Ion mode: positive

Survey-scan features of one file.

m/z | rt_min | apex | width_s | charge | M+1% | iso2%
116.974 | 0.06 | 2.0e0 | 4 | - | - | -
114.972 | 0.08 | 1.2e1 | 8 | - | - | -
145.931 | 0.11 | 1.4e1 | 3 | - | - | -
135.948 | 0.11 | 6.1e0 | 5 | - | - | -
117.938 | 0.16 | 1.4e1 | 3 | - | - | -
139.964 | 0.16 | 1.1e1 | 5 | - | - | -
101.968 | 0.16 | 5.1e0 | 5 | - | - | -
246.867 | 0.16 | 3.0e0 | 4 | - | - | -
156.973 | 0.17 | 7.1e0 | 7 | - | - | -
107.954 | 0.18 | 6.1e0 | 9 | - | - | -
258.894 | 0.19 | 9.6e0 | 4 | - | - | -
236.960 | 0.19 | 4.1e0 | 4 | - | - | -
149.029 | 0.21 | 3.0e0 | 5 | - | - | -
102.020 | 0.22 | 8.1e0 | 4 | - | - | -
100.511 | 0.22 | 2.0e0 | 7 | - | - | -
142.964 | 0.23 | 1.2e1 | 5 | - | - | -
143.964 | 0.25 | 1.6e1 | 5 | - | - | -
112.962 | 0.25 | 8.1e0 | 8 | - | - | -
186.960 | 0.27 | 3.1e1 | 13 | - | - | -
117.934 | 0.28 | 1.6e1 | 6 | - | - | -
154.969 | 0.29 | 5.1e0 | 9 | - | - | -
159.972 | 0.30 | 6.5e0 | 8 | - | - | -
130.012 | 0.31 | 6.1e0 | 4 | - | - | -
111.968 | 0.32 | 4.1e0 | 4 | - | - | -
184.991 | 0.34 | 9.4e0 | 4 | - | - | -
144.965 | 0.34 | 3.0e0 | 6 | - | - | -
154.999 | 0.35 | 4.1e0 | 4 | - | - | -
143.959 | 0.36 | 1.2e1 | 7 | - | - | -
130.026 | 0.38 | 3.0e0 | 5 | - | - | -
145.932 | 0.40 | 1.7e1 | 9 | - | - | -
114.973 | 0.41 | 1.1e1 | 4 | - | - | -
139.965 | 0.41 | 1.1e1 | 7 | - | - | -
303.890 | 0.41 | 6.1e0 | 4 | - | - | -
146.942 | 0.41 | 5.1e0 | 8 | - | - | -
158.006 | 0.42 | 1.4e1 | 4 | - | - | -
102.093 | 0.42 | 7.1e0 | 5 | - | - | -
142.967 | 0.45 | 1.6e1 | 10 | - | - | -
139.024 | 0.45 | 7.1e0 | 6 | - | - | -
124.961 | 0.45 | 3.0e0 | 5 | - | - | -
241.891 | 0.46 | 6.1e0 | 6 | - | - | -
128.955 | 0.47 | 3.3e1 | 22 | - | - | -
118.944 | 0.47 | 7.1e0 | 3 | - | - | -
195.909 | 0.47 | 5.1e0 | 5 | - | - | -
155.009 | 0.47 | 4.1e0 | 5 | - | - | -
137.969 | 0.47 | 2.0e0 | 5 | - | - | -
186.961 | 0.48 | 2.5e1 | 6 | - | - | -
143.961 | 0.48 | 2.1e1 | 5 | - | - | -
117.935 | 0.49 | 2.1e1 | 5 | - | - | -
159.972 | 0.50 | 5.6e0 | 3 | - | - | -
135.953 | 0.50 | 5.1e0 | 3 | - | - | -
130.970 | 0.51 | 3.6e1 | 15 | - | - | -
241.887 | 0.52 | 6.6e0 | 4 | - | - | -
111.966 | 0.52 | 3.0e0 | 7 | - | - | -
163.941 | 0.54 | 9.1e0 | 2 | - | - | -
118.944 | 0.54 | 8.1e0 | 3 | - | - | -
117.942 | 0.55 | 1.2e1 | 6 | - | - | -
131.973 | 0.59 | 3.0e0 | 4 | - | - | -
126.969 | 0.59 | 3.0e0 | 4 | - | - | -
259.886 | 0.59 | 3.0e0 | 4 | - | - | -
143.959 | 0.60 | 1.8e1 | 4 | - | - | -
297.084 | 0.61 | 5.1e0 | 8 | - | - | -
128.953 | 0.63 | 3.1e1 | 8 | - | - | -
101.974 | 0.63 | 2.0e0 | 4 | - | - | -
135.952 | 0.63 | 7.0e0 | 3 | - | - | -
146.169 | 0.66 | 2.4e1 | 4 | - | - | -
156.017 | 0.69 | 1.5e1 | 3 | - | - | -
757.862 | 0.69 | 1.3e1 | 3 | - | - | -
753.871 | 0.69 | 6.3e0 | 2 | - | - | -
296.950 | 0.70 | 3.3e1 | 3 | - | - | -
123.046 | 0.70 | 2.3e1 | 3 | - | - | -
483.863 | 0.70 | 1.9e1 | 3 | - | - | -
273.974 | 0.70 | 1.0e1 | 3 | - | - | -
116.991 | 0.71 | 1.5e1 | 3 | - | - | -
170.070 | 0.72 | 1.8e1 | 4 | - | - | -
105.006 | 0.73 | 2.0e1 | 4 | - | - | -
105.966 | 0.73 | 1.6e1 | 3 | - | - | -
302.903 | 0.73 | 1.0e1 | 4 | - | - | -
1622.283 | 0.79 | 3.6e1 | 3 | - | - | -
456.882 | 0.84 | 1.3e1 | 4 | - | - | -
120.068 | 0.85 | 3.4e1 | 3 | - | - | -
202.954 | 0.87 | 2.2e1 | 5 | - | - | -
658.868 | 0.87 | 8.1e0 | 3 | - | - | -
203.058 | 0.88 | 3.5e1 | 5 | - | - | -
202.957 | 0.89 | 1.6e1 | 4 | - | - | -
130.967 | 0.90 | 1.5e1 | 5 | - | - | -
455.009 | 0.92 | 2.0e1 | 3 | - | - | -
143.039 | 0.93 | 1.7e1 | 4 | - | - | -
204.097 | 0.93 | 1.6e1 | 3 | - | - | -
491.193 | 0.94 | 3.1e1 | 3 | - | - | -
1225.891 | 0.94 | 1.7e1 | 3 | - | - | -
133.063 | 0.95 | 3.5e1 | 6 | - | - | -
115.041 | 0.95 | 3.2e1 | 3 | - | - | -
338.109 | 0.95 | 1.3e1 | 3 | - | - | -
136.067 | 0.96 | 3.7e1 | 3 | - | - | -
337.091 | 0.96 | 3.5e1 | 3 | - | - | -
217.132 | 0.96 | 3.4e1 | 2 | - | - | -
175.118 | 0.96 | 2.4e1 | 3 | - | - | -
775.135 | 0.96 | 3.4e1 | 4 | - | - | -
836.135 | 0.96 | 2.9e1 | 4 | - | - | -
397.055 | 0.96 | 2.7e1 | 3 | - | - | -
382.268 | 0.96 | 1.1e1 | 4 | - | - | -
874.084 | 0.97 | 1.5e1 | 5 | - | - | -
497.028 | 0.99 | 1.3e1 | 3 | - | - | -
116.038 | 0.99 | 1.2e1 | 5 | - | - | -
264.023 | 1.00 | 2.4e1 | 3 | - | - | -
397.044 | 1.00 | 1.7e1 | 6 | - | - | -
210.952 | 1.01 | 2.4e1 | 7 | - | - | -
139.052 | 1.01 | 6.1e0 | 4 | - | - | -
265.026 | 1.03 | 2.4e1 | 3 | - | - | -
363.017 | 1.04 | 1.2e1 | 4 | - | - | -
185.016 | 1.05 | 2.5e1 | 2 | - | - | -
126.978 | 1.06 | 4.1e0 | 6 | - | - | -
115.041 | 1.07 | 1.2e1 | 5 | - | - | -
114.974 | 1.07 | 3.0e0 | 5 | - | - | -
128.955 | 1.07 | 1.4e1 | 5 | - | - | -
116.042 | 1.07 | 5.1e0 | 4 | - | - | -
159.956 | 1.08 | 7.1e0 | 6 | - | - | -
101.021 | 1.09 | 7.1e0 | 6 | - | - | -
145.047 | 1.09 | 4.1e0 | 5 | - | - | -
229.978 | 1.11 | 2.0e1 | 3 | - | - | -
264.024 | 1.11 | 1.4e1 | 6 | - | - | -
293.014 | 1.12 | 1.6e1 | 4 | - | - | -
146.102 | 1.12 | 6.1e0 | 3 | - | - | -
148.066 | 1.14 | 2.5e1 | 4 | - | - | -
111.029 | 1.16 | 9.1e0 | 4 | - | - | -
363.005 | 1.17 | 2.1e1 | 3 | - | - | -
189.041 | 1.17 | 1.3e1 | 9 | - | - | -
143.034 | 1.17 | 1.0e1 | 3 | - | - | -
113.031 | 1.17 | 4.8e0 | 3 | - | - | -
133.927 | 1.17 | 3.0e0 | 6 | - | - | -
145.055 | 1.18 | 4.1e0 | 5 | - | - | -
148.063 | 1.19 | 2.1e1 | 4 | - | - | -
264.029 | 1.19 | 8.1e0 | 5 | - | - | -
276.003 | 1.20 | 1.4e1 | 8 | - | - | -
138.059 | 1.20 | 5.1e0 | 5 | - | - | -
245.128 | 1.20 | 4.1e0 | 3 | - | - | -
184.077 | 1.20 | 4.1e0 | 3 | - | - | -
131.936 | 1.21 | 6.7e0 | 4 | - | - | -
115.040 | 1.22 | 1.3e1 | 4 | - | - | -
128.954 | 1.23 | 2.2e1 | 3 | - | - | -
397.040 | 1.23 | 7.4e0 | 7 | - | - | -
105.963 | 1.23 | 4.1e0 | 4 | - | - | -
517.001 | 1.23 | 3.0e0 | 6 | - | - | -
233.940 | 1.23 | 3.0e0 | 4 | - | - | -
141.961 | 1.23 | 3.2e1 | 6 | - | - | -
104.110 | 1.23 | 2.7e1 | 7 | - | - | -
143.962 | 1.23 | 1.2e1 | 6 | - | - | -
127.037 | 1.24 | 8.5e0 | 4 | - | - | -
102.062 | 1.24 | 7.1e0 | 3 | - | - | -
145.971 | 1.25 | 1.3e1 | 5 | - | - | -
186.964 | 1.25 | 6.6e0 | 4 | - | - | -
497.039 | 1.26 | 2.0e0 | 5 | - | - | -
360.991 | 1.27 | 4.1e0 | 6 | - | - | -
168.985 | 1.27 | 4.1e0 | 5 | - | - | -
202.951 | 1.28 | 9.1e0 | 8 | - | - | -
133.059 | 1.29 | 8.1e0 | 6 | - | - | -
247.040 | 1.29 | 8.1e0 | 4 | - | - | -
383.091 | 1.29 | 5.1e0 | 3 | - | - | -
153.965 | 1.29 | 3.0e0 | 4 | - | - | -
217.135 | 1.30 | 3.3e1 | 3 | - | - | -
136.065 | 1.30 | 2.4e1 | 4 | - | - | -
101.028 | 1.30 | 1.1e1 | 6 | - | - | -
129.022 | 1.30 | 1.1e1 | 3 | - | - | -
490.974 | 1.30 | 6.8e0 | 4 | - | - | -
115.042 | 1.31 | 1.2e1 | 7 | - | - | -
259.962 | 1.31 | 1.0e1 | 8 | - | - | -
347.855 | 1.31 | 2.0e0 | 4 | - | - | -
158.006 | 1.32 | 4.1e0 | 5 | - | - | -
128.959 | 1.33 | 2.5e1 | 8 | - | - | -
186.021 | 1.33 | 5.1e0 | 5 | - | - | -
123.009 | 1.34 | 8.1e0 | 4 | - | - | -
117.938 | 1.34 | 6.1e0 | 9 | - | - | -
213.963 | 1.34 | 6.1e0 | 4 | - | - | -
118.939 | 1.34 | 3.0e0 | 5 | - | - | -
243.993 | 1.34 | 1.0e1 | 4 | - | - | -
128.030 | 1.34 | 5.1e0 | 5 | - | - | -
113.966 | 1.35 | 2.6e1 | 16 | - | - | -
130.056 | 1.35 | 1.3e1 | 4 | - | - | -
148.060 | 1.35 | 1.2e1 | 8 | - | - | -
113.024 | 1.36 | 1.6e1 | 4 | - | - | -
227.025 | 1.36 | 1.3e1 | 3 | - | - | -
128.953 | 1.37 | 2.5e1 | 7 | - | - | -
222.070 | 1.37 | 1.5e1 | 3 | - | - | -
465.993 | 1.37 | 1.4e1 | 5 | - | - | -
127.041 | 1.38 | 1.0e1 | 5 | - | - | -
185.958 | 1.38 | 7.4e0 | 5 | - | - | -
125.028 | 1.39 | 1.9e1 | 6 | - | - | -
143.960 | 1.39 | 1.2e1 | 4 | - | - | -
145.018 | 1.40 | 1.0e1 | 3 | - | - | -
329.937 | 1.40 | 8.8e0 | 4 | - | - | -
152.063 | 1.40 | 4.1e0 | 4 | - | - | -
283.068 | 1.40 | 2.0e0 | 3 | - | - | -
101.031 | 1.42 | 6.1e0 | 7 | - | - | -
104.057 | 1.43 | 2.6e1 | 5 | - | - | -
134.043 | 1.43 | 7.1e0 | 6 | - | - | -
433.977 | 1.44 | 7.8e0 | 9 | - | - | -
151.062 | 1.44 | 7.1e0 | 3 | - | - | -
127.045 | 1.44 | 5.1e0 | 3 | - | - | -
185.007 | 1.45 | 2.2e1 | 3 | - | - | -
381.083 | 1.45 | 1.3e1 | 2 | - | - | -
347.974 | 1.45 | 7.1e0 | 4 | - | - | -
445.984 | 1.47 | 1.0e1 | 4 | - | - | -
126.029 | 1.47 | 6.1e0 | 3 | - | - | -
244.165 | 1.47 | 3.0e0 | 2 | - | - | -
228.055 | 1.48 | 3.2e1 | 2 | - | - | -
452.991 | 1.48 | 2.3e1 | 3 | - | - | -
187.029 | 1.48 | 2.1e1 | 4 | - | - | -
123.011 | 1.48 | 1.7e1 | 4 | - | - | -
694.963 | 1.48 | 9.1e0 | 3 | - | - | -
147.034 | 1.49 | 3.6e1 | 5 | - | - | -
682.929 | 1.49 | 1.5e1 | 3 | - | - | -
116.075 | 1.49 | 7.1e0 | 5 | - | - | -
581.999 | 1.49 | 3.0e0 | 4 | - | - | -
874.952 | 1.50 | 1.3e1 | 2 | - | - | -
230.999 | 1.51 | 3.8e1 | 3 | - | - | -
147.036 | 1.51 | 3.3e1 | 3 | - | - | -
287.982 | 1.51 | 2.7e1 | 4 | - | - | -
269.970 | 1.51 | 6.2e0 | 4 | - | - | -
102.090 | 1.52 | 5.1e0 | 3 | - | - | -
201.968 | 1.53 | 1.8e1 | 5 | - | - | -
346.133 | 1.53 | 1.4e1 | 6 | - | - | -
104.105 | 1.54 | 7.1e0 | 4 | - | - | -
130.970 | 1.56 | 2.3e1 | 6 | - | - | -
385.092 | 1.56 | 6.1e0 | 4 | - | - | -
257.892 | 1.56 | 3.0e0 | 4 | - | - | -
143.962 | 1.56 | 1.5e1 | 6 | - | - | -
202.960 | 1.57 | 1.2e1 | 8 | - | - | -
143.032 | 1.57 | 8.1e0 | 4 | - | - | -
222.067 | 1.57 | 5.1e0 | 2 | - | - | -
102.095 | 1.57 | 4.1e0 | 4 | - | - | -
381.998 | 1.57 | 4.1e0 | 3 | - | - | -
130.052 | 1.58 | 3.1e1 | 5 | - | - | -
135.950 | 1.60 | 6.1e0 | 6 | - | - | -
117.946 | 1.61 | 6.1e0 | 5 | - | - | -
117.017 | 1.61 | 2.0e0 | 5 | - | - | -
130.009 | 1.62 | 5.1e0 | 4 | - | - | -
170.084 | 1.62 | 1.4e1 | 7 | - | - | -
211.971 | 1.63 | 1.7e1 | 5 | - | - | -
112.958 | 1.65 | 5.0e0 | 6 | - | - | -
185.903 | 1.65 | 2.0e0 | 3 | - | - | -
113.968 | 1.66 | 2.5e1 | 13 | - | - | -
166.065 | 1.67 | 1.6e1 | 4 | - | - | -
121.067 | 1.67 | 1.2e1 | 6 | - | - | -
102.094 | 1.67 | 8.1e0 | 5 | - | - | -
118.950 | 1.67 | 4.1e0 | 4 | - | - | -
364.074 | 1.67 | 3.0e0 | 5 | - | - | -
117.017 | 1.67 | 2.0e0 | 5 | - | - | -
143.044 | 1.70 | 6.1e0 | 5 | - | - | -
128.954 | 1.71 | 2.7e1 | 5 | - | - | -
643.182 | 1.72 | 2.0e1 | 10 | - | - | -
102.019 | 1.72 | 5.1e0 | 8 | - | - | -
140.966 | 1.72 | 4.1e0 | 4 | - | - | -
147.050 | 1.73 | 8.1e0 | 5 | - | - | -
135.954 | 1.73 | 8.1e0 | 6 | - | - | -
263.019 | 1.73 | 2.0e0 | 3 | - | - | -
128.959 | 1.74 | 2.6e1 | 10 | - | - | -
139.053 | 1.75 | 4.1e0 | 4 | - | - | -
130.969 | 1.76 | 2.4e1 | 9 | - | - | -
143.963 | 1.76 | 1.7e1 | 6 | - | - | -
126.958 | 1.76 | 4.1e0 | 3 | - | - | -
117.933 | 1.78 | 6.1e0 | 6 | - | - | -
538.140 | 1.78 | 7.1e0 | 4 | - | - | -
145.934 | 1.79 | 1.2e1 | 3 | - | - | -
157.019 | 1.79 | 8.1e0 | 5 | - | - | -
158.012 | 1.79 | 6.1e0 | 5 | - | - | -
148.062 | 1.80 | 8.1e0 | 4 | - | - | -
129.020 | 1.80 | 7.1e0 | 4 | - | - | -
338.119 | 1.80 | 4.1e0 | 6 | - | - | -
202.957 | 1.81 | 6.1e0 | 5 | - | - | -
111.026 | 1.81 | 4.1e0 | 5 | - | - | -
115.966 | 1.82 | 4.1e0 | 4 | - | - | -
121.060 | 1.82 | 3.0e0 | 5 | - | - | -
114.973 | 1.84 | 1.1e1 | 6 | - | - | -
145.056 | 1.84 | 5.1e0 | 4 | - | - | -
100.507 | 1.84 | 2.0e0 | 4 | - | - | -
231.055 | 1.84 | 3.0e0 | 3 | - | - | -
159.985 | 1.85 | 5.1e0 | 2 | - | - | -
229.162 | 1.86 | 3.3e1 | 4 | - | - | -
281.050 | 1.86 | 6.1e0 | 4 | - | - | -
667.077 | 1.87 | 1.4e1 | 4 | - | - | -
540.147 | 1.87 | 3.0e0 | 5 | - | - | -
223.062 | 1.88 | 3.0e0 | 3 | - | - | -
182.963 | 1.89 | 5.1e0 | 4 | - | - | -
219.143 | 1.89 | 2.7e1 | 2 | - | - | -
120.084 | 1.89 | 3.0e0 | 5 | - | - | -
269.166 | 1.90 | 2.5e1 | 4 | - | - | -
114.978 | 1.91 | 9.7e0 | 6 | - | - | -
111.977 | 1.91 | 5.5e0 | 6 | - | - | -
110.021 | 1.91 | 3.0e0 | 4 | - | - | -
241.166 | 1.92 | 2.4e1 | 3 | - | - | -
111.023 | 1.92 | 1.2e1 | 7 | - | - | -
169.017 | 1.93 | 2.8e1 | 5 | - | - | -
138.984 | 1.93 | 2.0e0 | 4 | - | - | -
169.012 | 1.94 | 3.2e1 | 4 | - | - | -
139.027 | 1.94 | 6.1e0 | 10 | - | - | -
252.075 | 1.95 | 8.1e0 | 3 | - | - | -
202.962 | 1.95 | 6.1e0 | 3 | - | - | -
121.068 | 1.97 | 1.5e1 | 4 | - | - | -
129.961 | 1.97 | 2.0e0 | 6 | - | - | -
186.960 | 2.00 | 2.2e1 | 4 | - | - | -
145.938 | 2.00 | 1.2e1 | 4 | - | - | -
308.085 | 2.00 | 8.1e0 | 4 | - | - | -
187.970 | 2.00 | 4.1e0 | 4 | - | - | -
702.139 | 2.01 | 8.1e0 | 4 | - | - | -
120.071 | 2.01 | 3.0e0 | 4 | - | - | -
348.080 | 2.02 | 1.4e1 | 3 | - | - | -
242.159 | 2.02 | 5.5e0 | 2 | - | - | -
319.128 | 2.05 | 4.7e0 | 2 | - | - | -
186.081 | 2.06 | 9.1e0 | 3 | - | - | -
112.015 | 2.06 | 5.1e0 | 5 | - | - | -
134.106 | 2.06 | 4.1e0 | 4 | - | - | -
114.975 | 2.07 | 9.1e0 | 4 | - | - | -
169.977 | 2.07 | 4.1e0 | 5 | - | - | -
490.233 | 2.07 | 3.0e0 | 4 | - | - | -
185.977 | 2.07 | 3.0e0 | 5 | - | - | -
102.091 | 2.08 | 8.3e0 | 6 | - | - | -
113.968 | 2.10 | 3.2e1 | 9 | - | - | -
117.935 | 2.10 | 8.1e0 | 5 | - | - | -
100.508 | 2.10 | 6.0e0 | 10 | - | - | -
130.969 | 2.11 | 3.6e1 | 12 | - | - | -
236.944 | 2.11 | 6.1e0 | 4 | - | - | -
112.957 | 2.12 | 9.1e0 | 6 | - | - | -
335.167 | 2.12 | 7.1e0 | 3 | - | - | -
186.957 | 2.13 | 1.6e1 | 5 | - | - | -
111.020 | 2.14 | 1.7e1 | 8 | - | - | -
102.099 | 2.14 | 8.1e0 | 3 | - | - | -
251.113 | 2.14 | 5.1e0 | 3 | - | - | -
169.986 | 2.16 | 6.1e0 | 5 | - | - | -
478.122 | 2.17 | 1.2e1 | 3 | - | - | -
154.967 | 2.17 | 3.9e0 | 4 | - | - | -
145.937 | 2.18 | 1.1e1 | 5 | - | - | -
261.150 | 2.20 | 2.2e1 | 3 | - | - | -
186.963 | 2.20 | 1.9e1 | 5 | - | - | -
116.973 | 2.20 | 6.1e0 | 4 | - | - | -
143.047 | 2.20 | 3.0e0 | 7 | - | - | -
568.138 | 2.22 | 2.3e1 | 3 | - | - | -
182.967 | 2.22 | 8.8e0 | 2 | - | - | -
143.960 | 2.23 | 1.0e1 | 5 | - | - | -
574.133 | 2.23 | 9.1e0 | 4 | - | - | -
149.964 | 2.24 | 7.1e0 | 4 | - | - | -
335.139 | 2.26 | 1.2e1 | 3 | - | - | -
117.939 | 2.26 | 1.0e1 | 5 | - | - | -
160.082 | 2.27 | 1.8e1 | 3 | - | - | -
114.974 | 2.27 | 1.4e1 | 6 | - | - | -
483.183 | 2.27 | 2.0e0 | 3 | - | - | -
140.052 | 2.30 | 1.0e1 | 4 | - | - | -
189.129 | 2.32 | 2.3e1 | 3 | - | - | -
158.009 | 2.32 | 1.7e1 | 4 | - | - | -
100.508 | 2.33 | 6.0e0 | 3 | - | - | -
112.020 | 2.33 | 4.1e0 | 4 | - | - | -
156.969 | 2.33 | 7.1e0 | 6 | - | - | -
102.094 | 2.33 | 6.1e0 | 4 | - | - | -
283.132 | 2.34 | 1.8e1 | 3 | - | - | -
139.041 | 2.35 | 1.1e1 | 5 | - | - | -
297.104 | 2.35 | 9.1e0 | 3 | - | - | -
111.021 | 2.36 | 1.3e1 | 12 | - | - | -
156.969 | 2.37 | 7.1e0 | 6 | - | - | -
139.982 | 2.37 | 4.1e0 | 4 | - | - | -
145.935 | 2.38 | 1.2e1 | 5 | - | - | -
128.953 | 2.40 | 3.1e1 | 9 | - | - | -
179.051 | 2.40 | 1.3e1 | 3 | - | - | -
318.184 | 2.41 | 6.1e0 | 4 | - | - | -
187.960 | 2.41 | 4.1e0 | 3 | - | - | -
130.014 | 2.42 | 4.1e0 | 4 | - | - | -
328.218 | 2.43 | 1.6e1 | 2 | - | - | -
166.094 | 2.44 | 5.1e0 | 4 | - | - | -
281.112 | 2.44 | 5.2e0 | 4 | - | - | -
158.004 | 2.45 | 1.3e1 | 3 | - | - | -
102.016 | 2.45 | 6.5e0 | 4 | - | - | -
113.965 | 2.47 | 3.4e1 | 6 | - | - | -
156.966 | 2.47 | 8.1e0 | 4 | - | - | -
112.020 | 2.47 | 7.2e0 | 5 | - | - | -
130.010 | 2.47 | 7.1e0 | 3 | - | - | -
359.222 | 2.47 | 2.0e0 | 4 | - | - | -
111.022 | 2.49 | 1.7e1 | 13 | - | - | -
143.038 | 2.49 | 4.1e0 | 4 | - | - | -
162.015 | 2.49 | 3.0e0 | 6 | - | - | -
130.972 | 2.50 | 3.4e1 | 3 | - | - | -
158.006 | 2.50 | 1.5e1 | 3 | - | - | -
117.944 | 2.50 | 7.1e0 | 5 | - | - | -
111.982 | 2.51 | 7.1e0 | 4 | - | - | -
140.957 | 2.52 | 4.1e0 | 2 | - | - | -
111.968 | 2.52 | 3.0e0 | 6 | - | - | -
318.165 | 2.53 | 7.1e0 | 2 | - | - | -
100.512 | 2.54 | 7.1e0 | 2 | - | - | -
107.052 | 2.55 | 1.2e1 | 5 | - | - | -
130.967 | 2.56 | 2.8e1 | 4 | - | - | -
103.058 | 2.56 | 1.5e1 | 3 | - | - | -
102.097 | 2.57 | 8.1e0 | 5 | - | - | -
137.062 | 2.59 | 1.3e1 | 3 | - | - | -
110.024 | 2.59 | 5.1e0 | 5 | - | - | -
132.100 | 2.59 | 2.0e0 | 3 | - | - | -
129.047 | 2.60 | 2.0e0 | 3 | - | - | -
149.030 | 2.61 | 2.0e0 | 4 | - | - | -
141.964 | 2.62 | 3.6e1 | 12 | - | - | -
100.514 | 2.62 | 6.1e0 | 3 | - | - | -
111.986 | 2.63 | 1.0e1 | 6 | - | - | -
182.969 | 2.63 | 9.1e0 | 4 | - | - | -
114.081 | 2.64 | 2.0e0 | 4 | - | - | -
158.003 | 2.65 | 1.1e1 | 5 | - | - | -
